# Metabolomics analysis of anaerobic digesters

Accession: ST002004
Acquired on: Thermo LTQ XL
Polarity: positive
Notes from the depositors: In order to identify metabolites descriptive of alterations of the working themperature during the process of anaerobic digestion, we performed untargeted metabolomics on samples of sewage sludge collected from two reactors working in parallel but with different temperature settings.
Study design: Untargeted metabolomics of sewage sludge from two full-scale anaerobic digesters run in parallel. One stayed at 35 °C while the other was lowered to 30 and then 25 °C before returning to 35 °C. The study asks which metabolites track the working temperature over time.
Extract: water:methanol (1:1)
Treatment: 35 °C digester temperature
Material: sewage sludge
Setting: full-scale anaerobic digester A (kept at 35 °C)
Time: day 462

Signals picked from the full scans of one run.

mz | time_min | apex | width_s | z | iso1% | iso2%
164.049 | 15.27 | 1.8e4 | 95 | - | - | -
546.399 | 15.27 | 1.5e4 | 40 | - | - | -
223.010 | 15.27 | 1.2e4 | 45 | - | - | -
139.989 | 15.27 | 9.9e3 | 52 | - | - | -
223.006 | 15.27 | 8.5e3 | 4 | - | - | -
287.116 | 15.30 | 6.7e4 | 6 | - | - | -
260.957 | 15.30 | 8.1e3 | 7 | - | - | -
207.488 | 15.30 | 8.0e3 | 11 | - | - | -
81.987 | 15.31 | 5.0e4 | 27 | - | - | -
458.346 | 15.31 | 2.2e4 | 10 | - | - | -
105.042 | 15.31 | 1.4e4 | 16 | - | - | -
420.280 | 15.31 | 1.3e4 | 8 | - | - | -
524.305 | 15.31 | 1.2e4 | 17 | - | - | -
157.997 | 15.31 | 1.2e4 | 8 | - | - | -
258.971 | 15.31 | 8.1e3 | 8 | - | - | -
208.557 | 15.31 | 8.1e3 | 12 | - | - | -
90.525 | 15.32 | 1.6e4 | 8 | - | - | -
200.030 | 15.32 | 1.6e4 | 5 | - | - | -
436.944 | 15.32 | 1.4e4 | 60 | - | - | -
480.279 | 15.32 | 1.3e4 | 28 | - | - | -
59.073 | 15.32 | 1.1e4 | 117 | - | - | -
109.076 | 15.32 | 8.5e3 | 7 | - | - | -
287.116 | 15.34 | 6.6e4 | 22 | - | - | -
200.019 | 15.34 | 4.9e4 | 19 | - | - | -
200.027 | 15.34 | 4.7e4 | 37 | - | - | -
98.975 | 15.34 | 4.4e4 | 17 | - | - | -
158.994 | 15.34 | 1.2e4 | 6 | - | - | -
201.019 | 15.34 | 1.2e4 | 11 | - | - | -
194.573 | 15.34 | 8.5e3 | 74 | - | - | -
81.520 | 15.35 | 1.9e4 | 34 | - | - | -
243.287 | 15.35 | 1.5e4 | 14 | - | - | -
191.022 | 15.35 | 1.5e4 | 21 | - | - | -
96.921 | 15.37 | 1.1e4 | 15 | - | - | -
320.523 | 15.37 | 1.0e4 | 14 | - | - | -
200.028 | 15.38 | 3.5e4 | 7 | - | - | -
255.989 | 15.38 | 1.8e4 | 8 | - | - | -
200.033 | 15.40 | 1.2e4 | 12 | - | - | -
325.072 | 15.41 | 1.8e4 | 13 | - | - | -
326.067 | 15.41 | 1.3e4 | 23 | - | - | -
83.060 | 15.43 | 8.9e3 | 14 | - | - | -
